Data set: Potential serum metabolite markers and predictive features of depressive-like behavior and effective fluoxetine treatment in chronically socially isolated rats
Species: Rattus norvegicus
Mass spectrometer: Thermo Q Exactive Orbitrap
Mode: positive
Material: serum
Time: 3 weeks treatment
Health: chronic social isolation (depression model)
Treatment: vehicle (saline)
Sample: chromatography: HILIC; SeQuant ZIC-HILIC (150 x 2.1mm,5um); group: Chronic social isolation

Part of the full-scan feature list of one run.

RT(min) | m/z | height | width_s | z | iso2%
8.11 | 139.0864 | 7.2e4 | 20 | - | -
8.11 | 226.0115 | 6.5e4 | 63 | - | -
8.11 | 183.0096 | 5.9e4 | 60 | - | -
8.11 | 103.9551 | 3.7e4 | 17 | - | -
8.17 | 224.0112 | 2.3e5 | 106 | - | -
8.17 | 174.1485 | 1.8e5 | 13 | - | -
8.17 | 606.3679 | 9.9e4 | 17 | - | -
8.22 | 792.5882 | 1.1e6 | 20 | - | -
8.22 | 822.5974 | 1.1e6 | 10 | - | -
8.28 | 768.5516 | 1.6e6 | 10 | 1 | -
8.28 | 798.5941 | 7.9e5 | 14 | 1 | -
8.28 | 69.0446 | 5.5e5 | 20 | - | -
8.28 | 91.9492 | 7.7e4 | 30 | - | -
8.34 | 800.6135 | 1.4e6 | 10 | - | -
8.34 | 824.5769 | 1.2e6 | 20 | 1 | -
8.34 | 822.5619 | 1.1e6 | 13 | - | -
8.34 | 83.0684 | 2.3e5 | 33 | - | -
8.34 | 742.5726 | 2.2e5 | 13 | - | -
8.34 | 103.0534 | 1.5e5 | 20 | - | -
8.39 | 84.5079 | 1.4e6 | 10 | - | -
8.39 | 246.1230 | 1.1e6 | 10 | - | -
8.39 | 207.1122 | 1.1e6 | 10 | - | -
8.39 | 189.6398 | 6.2e5 | 10 | - | -
8.39 | 184.0724 | 4.8e5 | 17 | - | -
8.39 | 184.0645 | 2.4e5 | 20 | - | -
8.39 | 83.0800 | 1.1e5 | 57 | - | -
8.45 | 748.5807 | 1.2e6 | 10 | 1 | -
8.45 | 744.5873 | 1.1e6 | 13 | 1 | -
8.45 | 81.6174 | 9.1e5 | 10 | - | -
8.45 | 718.5718 | 7.0e5 | 10 | 1 | -
8.45 | 522.2815 | 2.8e5 | 23 | - | -
8.45 | 776.6102 | 2.5e5 | 13 | - | -
8.45 | 526.3123 | 1.9e5 | 30 | - | -
8.50 | 777.5746 | 2.6e5 | 13 | - | -
8.56 | 814.5568 | 1.5e6 | 13 | 1 | 26
8.56 | 858.5817 | 1.3e6 | 16 | 1 | 17
8.56 | 143.1175 | 6.6e5 | 20 | - | -
8.56 | 842.5865 | 5.6e5 | 16 | 1 | -
8.56 | 840.5701 | 4.7e5 | 13 | - | -
8.56 | 838.5549 | 4.5e5 | 16 | - | -
8.56 | 790.5570 | 3.7e5 | 10 | - | -
8.56 | 796.5449 | 3.4e5 | 16 | - | -
8.56 | 197.0003 | 2.7e5 | 43 | - | -
8.56 | 524.2963 | 2.4e5 | 30 | - | -
8.56 | 130.5331 | 1.6e5 | 59 | - | -
8.61 | 146.0596 | 9.6e5 | 13 | - | -
8.61 | 828.5354 | 7.9e5 | 10 | - | -
8.61 | 856.5658 | 6.9e5 | 13 | 1 | -
8.61 | 87.0932 | 5.1e5 | 10 | - | -
8.61 | 854.5511 | 4.3e5 | 16 | 1 | -
8.61 | 126.0547 | 2.2e5 | 20 | - | -
8.66 | 130.0971 | 9.3e5 | 13 | - | -
8.66 | 874.5770 | 4.3e5 | 13 | 1 | -
8.66 | 846.5433 | 3.0e5 | 16 | 1 | -
8.66 | 209.0537 | 2.6e5 | 46 | - | -
8.66 | 70.0650 | 1.8e5 | 16 | - | -
8.66 | 870.5442 | 1.7e5 | 13 | - | -
8.66 | 83.0396 | 1.6e5 | 62 | - | -
8.66 | 85.0840 | 9.7e4 | 33 | - | -
8.66 | 83.0448 | 6.5e4 | 50 | - | -
8.72 | 60.0445 | 1.3e6 | 56 | - | -
8.72 | 84.0572 | 1.2e6 | 82 | 1 | -
8.72 | 204.1328 | 1.0e6 | 20 | - | -
8.72 | 85.0282 | 1.0e6 | 20 | - | -
8.72 | 207.0565 | 6.7e5 | 46 | - | -
8.72 | 221.1101 | 6.1e5 | 46 | - | -
8.72 | 166.0413 | 5.6e5 | 36 | - | -
8.72 | 226.0800 | 5.3e5 | 49 | - | -
8.72 | 74.0963 | 5.2e5 | 23 | - | -
8.72 | 125.0147 | 4.8e5 | 20 | - | -
8.72 | 145.0490 | 3.1e5 | 20 | - | -
8.72 | 229.1540 | 3.0e5 | 13 | - | -
8.72 | 179.0617 | 2.6e5 | 43 | - | -
8.72 | 342.3353 | 2.0e5 | 20 | - | -
8.72 | 204.1398 | 1.8e5 | 16 | - | -
8.72 | 168.0384 | 1.5e5 | 69 | - | -
8.72 | 220.0879 | 1.2e5 | 26 | - | -
8.72 | 686.4356 | 1.2e5 | 13 | - | -
8.77 | 83.0690 | 1.6e5 | 126 | - | -
8.83 | 148.0965 | 1.3e6 | 10 | - | -
8.83 | 82.0650 | 9.2e5 | 17 | 1 | -
8.83 | 160.1328 | 8.1e5 | 13 | - | -
8.83 | 827.6966 | 7.7e5 | 13 | - | -
8.83 | 80.0493 | 7.5e5 | 17 | - | -
8.83 | 273.0524 | 6.4e5 | 10 | - | -
8.83 | 154.9897 | 5.2e5 | 39 | - | -
8.83 | 196.0163 | 1.3e5 | 36 | - | -
8.83 | 79.0415 | 1.3e5 | 30 | - | -
8.88 | 783.6348 | 1.3e6 | 13 | 1 | -
8.88 | 759.6343 | 1.0e6 | 10 | - | -
8.88 | 757.6187 | 8.9e5 | 10 | - | -
8.88 | 829.7124 | 3.0e5 | 20 | 1 | -
8.88 | 841.7110 | 2.3e5 | 13 | - | -
8.88 | 120.0554 | 1.4e5 | 72 | - | -
8.94 | 224.0831 | 1.6e6 | 62 | - | -
8.94 | 67.0417 | 3.9e5 | 137 | - | -
8.99 | 130.0845 | 8.9e5 | 23 | - | -
8.99 | 255.1332 | 7.3e5 | 10 | - | -
9.05 | 578.4168 | 7.7e5 | 13 | - | -
9.05 | 184.0645 | 6.4e5 | 16 | - | -
9.05 | 131.0902 | 4.3e5 | 13 | - | -
9.05 | 124.9994 | 3.4e5 | 16 | - | -
9.05 | 140.0105 | 2.8e5 | 20 | - | -
9.10 | 536.3705 | 1.3e6 | 20 | - | -
9.10 | 542.3236 | 8.1e5 | 13 | 1 | -
9.10 | 223.1071 | 4.2e5 | 10 | - | -
9.10 | 504.3439 | 2.4e5 | 23 | - | -
9.16 | 508.3392 | 1.2e6 | 16 | 1 | -
9.16 | 104.1028 | 2.0e5 | 13 | - | -
9.16 | 130.3339 | 1.6e5 | 16 | - | -
9.21 | 124.0832 | 1.4e6 | 16 | - | -
9.21 | 496.2908 | 9.9e5 | 13 | - | -
9.21 | 496.3989 | 5.7e5 | 13 | - | -
9.21 | 71.0724 | 1.4e5 | 20 | - | -
9.27 | 518.3225 | 1.4e6 | 23 | 1 | -
9.27 | 102.0548 | 6.8e5 | 13 | - | -
9.27 | 124.3339 | 3.8e5 | 16 | - | -
9.27 | 71.0713 | 1.8e5 | 20 | - | -
9.27 | 91.9501 | 1.1e5 | 23 | - | -
9.32 | 480.3079 | 8.0e5 | 13 | - | -
9.32 | 478.3252 | 5.5e5 | 26 | 1 | -
9.32 | 538.4202 | 4.1e5 | 13 | - | -
9.32 | 584.3333 | 3.9e5 | 13 | - | -
9.32 | 586.3485 | 2.6e5 | 13 | - | -
9.32 | 141.1020 | 1.3e5 | 13 | - | -
9.32 | 83.0803 | 1.3e5 | 62 | - | -
9.38 | 538.3496 | 8.4e5 | 10 | - | -
9.38 | 380.2549 | 8.0e5 | 33 | 1 | -
9.38 | 264.0778 | 7.1e5 | 16 | - | -
9.38 | 195.1235 | 5.6e5 | 10 | - | -
9.38 | 494.3600 | 4.2e5 | 13 | - | -
9.38 | 540.3649 | 3.5e5 | 10 | - | -
9.38 | 202.1181 | 2.4e5 | 10 | - | -
9.38 | 382.2707 | 2.4e5 | 36 | - | -
9.38 | 127.0724 | 2.2e5 | 13 | - | -
9.38 | 787.6661 | 1.5e5 | 10 | - | -
9.38 | 558.3163 | 1.3e5 | 10 | - | -
9.38 | 168.1015 | 1.3e5 | 13 | - | -
9.38 | 138.9950 | 1.2e5 | 10 | - | -
9.38 | 264.2677 | 1.1e5 | 29 | - | -
9.38 | 220.0881 | 9.4e4 | 43 | - | -
9.38 | 379.1410 | 7.7e4 | 23 | - | -
9.43 | 131.0812 | 1.4e6 | 13 | - | -
9.43 | 141.1131 | 1.1e6 | 16 | - | -
9.43 | 468.3427 | 1.0e6 | 13 | - | -
9.43 | 480.3433 | 8.7e5 | 13 | - | -
9.43 | 440.2758 | 7.6e5 | 13 | - | -
9.43 | 266.0741 | 6.4e5 | 10 | - | -
9.43 | 516.1159 | 4.6e5 | 13 | - | -
9.43 | 245.1488 | 2.8e5 | 16 | - | -
9.43 | 510.3179 | 2.3e5 | 16 | - | -
9.43 | 534.3170 | 2.1e5 | 10 | - | -
9.43 | 445.2710 | 2.0e5 | 10 | - | -
9.43 | 122.0710 | 1.9e5 | 23 | - | -
9.43 | 459.2867 | 1.4e5 | 13 | - | -
9.43 | 69.0447 | 1.2e5 | 16 | - | -
9.49 | 168.0651 | 6.0e5 | 16 | - | -
9.49 | 144.0652 | 3.5e5 | 13 | - | -
9.49 | 115.0540 | 2.4e5 | 10 | - | -
9.49 | 114.0547 | 1.2e5 | 16 | - | -
9.54 | 378.1593 | 1.5e6 | 16 | - | -
9.54 | 180.0862 | 1.5e6 | 13 | - | -
9.54 | 74.0599 | 8.2e5 | 13 | - | -
9.54 | 60.0445 | 8.0e5 | 13 | - | -
9.54 | 357.1057 | 5.7e5 | 10 | - | -
9.54 | 359.1026 | 5.1e5 | 10 | - | -
9.54 | 88.0503 | 4.7e5 | 13 | - | -
9.54 | 88.0755 | 4.7e5 | 42 | - | -
9.54 | 85.0282 | 4.6e5 | 16 | - | -
9.54 | 129.1019 | 4.4e5 | 16 | - | -
9.54 | 162.1120 | 4.3e5 | 20 | - | -
9.54 | 145.0491 | 4.1e5 | 13 | - | -
9.54 | 221.0913 | 2.8e5 | 13 | - | -
9.54 | 127.0386 | 2.7e5 | 19 | - | -
9.54 | 163.0596 | 1.4e5 | 19 | - | -
9.54 | 118.0645 | 1.4e5 | 23 | - | -
9.54 | 130.0648 | 1.1e5 | 16 | - | -
9.54 | 184.9326 | 9.1e4 | 26 | - | -
9.60 | 512.3335 | 1.3e6 | 19 | 1 | -
9.60 | 189.0299 | 8.1e5 | 10 | - | -
9.60 | 212.0918 | 7.0e5 | 13 | - | -
9.60 | 328.1379 | 3.1e5 | 26 | - | -
9.60 | 203.0520 | 2.3e5 | 23 | - | -
9.60 | 552.3284 | 2.2e5 | 23 | - | -
9.60 | 217.1176 | 2.2e5 | 13 | - | -
9.60 | 600.3277 | 1.9e5 | 13 | - | -
9.60 | 192.1014 | 1.9e5 | 13 | - | -
9.60 | 142.0859 | 1.8e5 | 23 | - | -
9.60 | 310.1274 | 1.3e5 | 23 | - | -
9.60 | 279.1330 | 1.3e5 | 23 | - | -
9.60 | 218.1382 | 1.2e5 | 33 | - | -
9.60 | 272.1337 | 1.2e5 | 29 | - | -
9.60 | 128.1067 | 1.2e5 | 36 | - | -
9.60 | 383.1145 | 8.2e4 | 13 | - | -
9.60 | 113.0343 | 6.6e4 | 26 | - | -
9.60 | 241.0812 | 6.3e4 | 36 | - | -
9.60 | 132.0554 | 6.0e4 | 36 | - | -
9.65 | 76.0755 | 1.7e6 | 10 | - | -
9.65 | 443.2598 | 1.6e6 | 13 | 1 | -
9.65 | 298.1485 | 1.2e6 | 13 | - | -
9.65 | 123.0963 | 1.1e6 | 10 | - | -
9.65 | 758.5668 | 9.8e5 | 16 | 1 | 25
9.65 | 277.0884 | 9.5e5 | 16 | 1 | -
9.65 | 815.6971 | 9.3e5 | 33 | 1 | 15
9.65 | 80.0493 | 8.0e5 | 13 | - | -
9.65 | 249.0080 | 7.7e5 | 10 | - | -
9.65 | 64.0158 | 7.6e5 | 16 | - | -
9.65 | 576.3280 | 6.5e5 | 16 | 1 | -
9.65 | 786.5987 | 4.4e5 | 16 | 1 | 17
9.65 | 810.5982 | 4.4e5 | 16 | 1 | 27
9.65 | 111.0551 | 3.8e5 | 29 | - | -
9.65 | 782.5669 | 3.7e5 | 19 | 1 | -
9.65 | 73.0777 | 3.6e5 | 10 | - | -
9.65 | 60.0558 | 3.3e5 | 13 | - | -
9.65 | 72.0834 | 2.7e5 | 10 | - | -
9.65 | 133.0606 | 2.6e5 | 29 | - | -
9.65 | 814.6840 | 2.5e5 | 16 | - | -
9.65 | 251.0046 | 2.1e5 | 16 | - | -
9.65 | 784.5809 | 2.1e5 | 16 | - | -
9.65 | 801.6812 | 1.9e5 | 29 | 1 | -
9.65 | 160.0963 | 1.6e5 | 23 | - | -
9.65 | 173.0917 | 1.6e5 | 13 | - | -
9.65 | 258.1328 | 1.3e5 | 20 | - | -
9.65 | 829.7115 | 1.2e5 | 29 | 1 | -
9.65 | 215.9793 | 1.2e5 | 33 | - | -
9.65 | 168.0684 | 1.1e5 | 16 | - | -
9.65 | 808.5806 | 1.1e5 | 26 | 1 | -
9.65 | 272.0756 | 1.1e5 | 16 | - | -
9.65 | 616.3221 | 1.1e5 | 20 | - | -
9.65 | 190.1069 | 9.1e4 | 23 | - | -
9.65 | 280.1379 | 8.7e4 | 23 | - | -
9.65 | 198.1119 | 7.8e4 | 13 | - | -
9.65 | 176.1277 | 7.8e4 | 36 | - | -
9.65 | 107.0601 | 5.3e4 | 23 | - | -
9.70 | 276.1432 | 1.7e6 | 19 | 1 | -
9.70 | 118.0894 | 1.6e6 | 23 | 1 | -
9.70 | 133.1049 | 8.2e5 | 16 | - | -
9.70 | 118.0791 | 7.7e5 | 20 | - | -
9.70 | 592.3228 | 6.7e5 | 16 | 1 | -
9.70 | 159.1130 | 5.7e5 | 16 | - | -
9.70 | 114.0912 | 1.9e5 | 26 | - | -
9.70 | 70.0651 | 1.8e5 | 26 | - | -
9.70 | 574.3151 | 1.8e5 | 19 | - | -
9.70 | 134.0811 | 1.6e5 | 23 | - | -
9.70 | 290.1223 | 1.6e5 | 16 | - | -
9.70 | 79.0415 | 1.4e5 | 16 | - | -
9.70 | 806.5656 | 1.2e5 | 23 | - | -
9.70 | 230.1380 | 1.2e5 | 19 | - | -
9.70 | 129.0656 | 1.1e5 | 26 | - | -
9.70 | 200.1277 | 9.8e4 | 29 | - | -
9.70 | 284.3302 | 8.5e4 | 36 | - | -
9.70 | 546.2812 | 8.5e4 | 39 | - | -
9.70 | 122.0839 | 7.4e4 | 29 | - | -
9.70 | 110.0597 | 7.1e4 | 29 | - | -
9.76 | 136.0423 | 1.7e6 | 13 | - | -
9.76 | 208.1174 | 1.3e6 | 13 | 1 | -
9.76 | 167.0810 | 9.4e5 | 10 | - | -
9.76 | 712.0656 | 5.1e5 | 10 | - | -
9.76 | 74.0963 | 4.4e5 | 23 | - | -
9.76 | 342.0434 | 3.6e5 | 10 | - | -
9.76 | 126.0659 | 2.8e5 | 16 | - | -
9.76 | 143.0810 | 1.7e5 | 20 | - | -
9.76 | 527.0470 | 1.4e5 | 16 | - | -
9.76 | 228.0971 | 6.0e4 | 26 | - | -
9.81 | 60.0445 | 6.3e5 | 36 | - | -
9.81 | 174.1273 | 7.2e4 | 36 | - | -
9.87 | 213.9823 | 3.8e5 | 29 | - | -
9.87 | 158.0945 | 3.2e5 | 10 | - | -
9.87 | 180.0994 | 2.7e5 | 13 | - | -
9.87 | 219.1333 | 1.9e5 | 16 | - | -
9.87 | 194.1172 | 1.6e5 | 39 | - | -
9.87 | 67.0291 | 4.2e4 | 26 | - | -
9.92 | 182.9846 | 1.4e6 | 23 | - | -
9.92 | 64.0158 | 9.2e5 | 16 | - | -
9.92 | 84.0573 | 8.5e5 | 239 | - | -
9.92 | 144.9818 | 6.5e5 | 49 | - | -
9.92 | 138.9949 | 4.4e5 | 19 | - | -
9.92 | 88.0391 | 4.1e5 | 42 | - | -
9.92 | 108.0680 | 3.8e5 | 160 | - | -
9.92 | 297.1434 | 3.6e5 | 16 | - | -
9.92 | 122.0266 | 3.3e5 | 36 | - | -
9.92 | 367.1491 | 1.8e5 | 20 | - | -
9.92 | 224.0110 | 1.8e5 | 42 | - | -
9.92 | 223.9878 | 1.2e5 | 32 | - | -
9.97 | 61.0398 | 1.3e6 | 42 | - | -
9.97 | 530.2150 | 1.2e6 | 13 | - | -
9.97 | 245.1599 | 6.7e5 | 19 | - | -
9.97 | 79.0289 | 4.3e5 | 78 | - | -
9.97 | 197.0002 | 3.4e5 | 19 | - | -
9.97 | 94.0524 | 3.0e5 | 402 | - | -
9.97 | 260.1596 | 2.9e5 | 16 | - | -
10.03 | 127.0754 | 1.5e6 | 10 | - | -
10.03 | 84.0806 | 1.2e6 | 104 | - | -
10.03 | 118.0952 | 1.2e6 | 13 | - | -
10.03 | 118.0778 | 1.1e6 | 26 | - | -
10.03 | 118.0733 | 1.0e6 | 16 | - | -
10.03 | 164.0699 | 7.6e5 | 13 | - | -
10.03 | 295.1278 | 4.6e5 | 13 | - | -
10.08 | 156.0738 | 1.1e6 | 10 | - | -
10.08 | 110.0200 | 8.8e5 | 13 | - | -
10.13 | 70.0648 | 1.5e6 | 13 | - | -
10.13 | 180.0861 | 6.5e5 | 19 | - | -
10.13 | 139.0518 | 4.2e5 | 16 | - | -
10.13 | 154.9898 | 3.9e5 | 26 | - | -
10.13 | 83.0804 | 9.0e4 | 52 | - | -
10.19 | 160.0352 | 4.4e5 | 16 | - | -
10.19 | 168.0651 | 2.2e5 | 13 | - | -
10.24 | 121.0806 | 1.2e6 | 10 | - | -
10.24 | 197.1028 | 3.6e5 | 10 | - | -
10.24 | 68.0495 | 2.6e5 | 13 | - | -
10.24 | 83.0685 | 8.7e4 | 68 | - | -
10.29 | 160.0964 | 1.2e6 | 13 | - | -
10.29 | 138.0517 | 1.1e6 | 16 | - | -
10.29 | 128.0702 | 3.5e5 | 52 | - | -
10.29 | 120.0554 | 1.5e5 | 65 | - | -
10.29 | 312.1101 | 1.0e5 | 13 | - | -
10.29 | 784.5803 | 6.7e4 | 26 | - | -
10.35 | 456.1851 | 8.6e5 | 26 | 1 | -
10.35 | 124.0389 | 4.7e5 | 13 | - | -
10.35 | 158.0807 | 4.0e5 | 20 | - | -
10.35 | 148.0964 | 3.7e5 | 29 | - | -
10.35 | 76.0756 | 2.4e5 | 13 | - | -
10.35 | 66.0339 | 1.6e5 | 711 | - | -
10.35 | 133.0604 | 1.5e5 | 23 | - | -
10.35 | 105.0673 | 1.4e5 | 10 | - | -
10.35 | 759.5702 | 1.3e5 | 26 | - | -
10.35 | 494.3226 | 7.1e4 | 23 | - | -
10.35 | 83.0398 | 6.8e4 | 13 | - | -
10.40 | 178.0858 | 1.5e6 | 13 | - | -
10.40 | 245.1489 | 8.6e5 | 17 | 1 | -
10.40 | 83.0579 | 4.7e5 | 39 | - | -
10.40 | 132.0653 | 4.0e5 | 10 | - | -
10.40 | 210.1330 | 3.2e5 | 10 | - | -
10.40 | 212.0946 | 2.8e5 | 26 | - | -
10.40 | 164.0914 | 2.1e5 | 13 | - | -
10.40 | 230.1492 | 1.7e5 | 13 | - | -
10.40 | 114.0912 | 1.4e5 | 33 | - | -
10.40 | 100.0391 | 4.8e4 | 17 | - | -
10.40 | 234.1328 | 4.0e4 | 17 | - | -
10.46 | 88.0755 | 1.0e6 | 17 | - | -
10.46 | 123.0550 | 8.2e5 | 17 | - | -
10.46 | 83.0580 | 5.3e5 | 13 | - | -
10.46 | 255.0967 | 5.3e5 | 10 | - | -
10.46 | 86.0598 | 4.6e5 | 17 | - | -
10.46 | 186.0732 | 2.2e5 | 13 | - | -
10.46 | 105.1102 | 1.6e5 | 20 | - | -
10.46 | 173.0781 | 1.1e5 | 13 | - | -
10.46 | 212.1275 | 1.0e5 | 17 | - | -
10.46 | 151.0962 | 7.6e4 | 20 | - | -
10.46 | 302.1201 | 7.6e4 | 13 | - | -
10.46 | 69.0447 | 7.5e4 | 23 | - | -
10.46 | 82.0416 | 7.1e4 | 23 | - | -
10.46 | 79.0415 | 7.0e4 | 26 | - | -
10.46 | 222.1134 | 5.9e4 | 20 | - | -
10.46 | 328.3202 | 5.8e4 | 17 | - | -
10.46 | 155.1176 | 5.5e4 | 20 | - | -
10.46 | 370.3668 | 5.5e4 | 13 | - | -
10.46 | 138.0910 | 5.4e4 | 17 | - | -
10.46 | 256.2993 | 5.3e4 | 17 | - | -
10.46 | 80.9478 | 5.0e4 | 13 | - | -
10.46 | 129.1020 | 4.9e4 | 17 | - | -
10.46 | 110.0598 | 4.8e4 | 17 | - | -
10.46 | 198.1119 | 4.8e4 | 17 | - | -
10.46 | 199.1801 | 4.1e4 | 17 | - | -
10.46 | 171.1376 | 3.8e4 | 17 | - | -
10.46 | 239.1482 | 3.8e4 | 13 | - | -
10.46 | 87.0996 | 3.8e4 | 20 | - | -
10.46 | 542.3213 | 3.7e4 | 13 | - | -
10.46 | 254.0936 | 3.6e4 | 13 | - | -
10.46 | 73.0840 | 3.3e4 | 13 | - | -
10.46 | 294.2264 | 3.0e4 | 17 | - | -
10.46 | 230.2109 | 2.7e4 | 13 | - | -
10.51 | 123.0852 | 8.7e5 | 26 | - | -
10.51 | 105.0421 | 6.0e5 | 33 | - | -
10.51 | 146.1172 | 5.7e5 | 17 | - | -
10.51 | 280.1382 | 4.1e5 | 20 | 1 | -
10.51 | 194.1172 | 2.9e5 | 23 | - | -
10.51 | 216.1225 | 1.8e5 | 26 | - | -
10.51 | 196.0963 | 1.6e5 | 10 | - | -
10.51 | 181.0079 | 1.4e5 | 13 | - | -
10.51 | 231.1446 | 1.4e5 | 13 | - | -
10.51 | 342.3356 | 1.2e5 | 26 | - | -
10.51 | 215.1386 | 1.1e5 | 17 | - | -
10.51 | 175.1074 | 9.5e4 | 20 | - | -
10.51 | 213.1228 | 8.9e4 | 20 | - | -
10.51 | 366.3356 | 8.3e4 | 20 | - | -
10.51 | 760.5780 | 7.6e4 | 20 | - | -
10.51 | 240.1334 | 7.6e4 | 13 | - | -
10.51 | 192.1015 | 7.0e4 | 26 | - | -
10.51 | 125.1072 | 6.9e4 | 20 | - | -
10.51 | 181.0588 | 6.9e4 | 17 | - | -
10.51 | 240.1054 | 6.9e4 | 20 | - | -
10.51 | 208.0599 | 6.2e4 | 20 | - | -
10.51 | 227.0835 | 6.1e4 | 17 | - | -
10.51 | 228.1954 | 5.5e4 | 17 | - | -
10.51 | 173.0916 | 5.4e4 | 13 | - | -
10.51 | 180.1016 | 5.2e4 | 17 | - | -
10.51 | 267.1712 | 5.0e4 | 17 | - | -
10.51 | 96.0442 | 5.0e4 | 17 | - | -
10.51 | 204.1336 | 4.9e4 | 13 | - | -
